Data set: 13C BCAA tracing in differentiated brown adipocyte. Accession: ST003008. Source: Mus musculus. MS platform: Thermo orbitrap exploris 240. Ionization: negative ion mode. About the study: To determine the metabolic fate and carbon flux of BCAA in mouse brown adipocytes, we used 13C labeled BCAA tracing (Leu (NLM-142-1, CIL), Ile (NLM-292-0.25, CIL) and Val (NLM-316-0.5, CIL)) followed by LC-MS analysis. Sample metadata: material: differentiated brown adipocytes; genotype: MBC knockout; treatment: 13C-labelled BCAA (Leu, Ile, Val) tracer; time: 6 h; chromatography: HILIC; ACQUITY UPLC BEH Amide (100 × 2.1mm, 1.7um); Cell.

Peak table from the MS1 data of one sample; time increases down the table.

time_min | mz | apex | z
7.70 | 540.0536 | 7.5e5 | 1
7.70 | 168.9908 | 7.3e5 | -
7.70 | 112.9856 | 7.2e5 | 1
7.70 | 96.9696 | 5.2e5 | -
7.70 | 248.9838 | 5.1e5 | -
7.70 | 246.9681 | 3.1e5 | -
7.70 | 337.0350 | 2.6e5 | -
7.70 | 73.5677 | 2.5e5 | -
7.70 | 326.9613 | 2.1e5 | -
7.70 | 834.1160 | 2.1e5 | -
7.70 | 760.0685 | 2.0e5 | 1
7.70 | 324.9456 | 1.5e5 | -
7.70 | 154.9751 | 1.4e5 | -
7.70 | 304.0441 | 1.2e5 | -
7.70 | 212.9626 | 1.0e5 | -
7.70 | 424.0487 | 9.4e4 | -
7.70 | 782.0512 | 9.0e4 | -
7.70 | 353.0292 | 8.7e4 | -
7.70 | 232.9525 | 7.1e4 | -
7.70 | 234.0022 | 6.5e4 | -
7.70 | 344.9711 | 6.5e4 | -
7.70 | 228.9576 | 6.3e4 | -
7.72 | 744.1054 | 5.6e5 | 1
7.72 | 226.9963 | 4.8e5 | -
7.72 | 535.0373 | 3.1e5 | -
7.72 | 377.0656 | 2.7e5 | -
7.72 | 308.9784 | 1.6e5 | -
7.72 | 310.9940 | 1.5e5 | -
7.72 | 684.0840 | 1.3e5 | 1
7.72 | 305.0450 | 9.2e4 | -
7.73 | 236.9880 | 7.8e5 | 1
7.73 | 235.9916 | 2.0e5 | -
7.73 | 232.9252 | 9.7e4 | -
7.74 | 155.0018 | 9.5e5 | -
7.74 | 189.0517 | 5.8e5 | 1
7.74 | 138.9802 | 4.6e5 | -
7.74 | 101.0244 | 3.8e5 | -
7.74 | 210.9723 | 9.4e4 | -
7.74 | 290.0995 | 8.2e4 | -
7.74 | 505.0729 | 7.0e4 | -
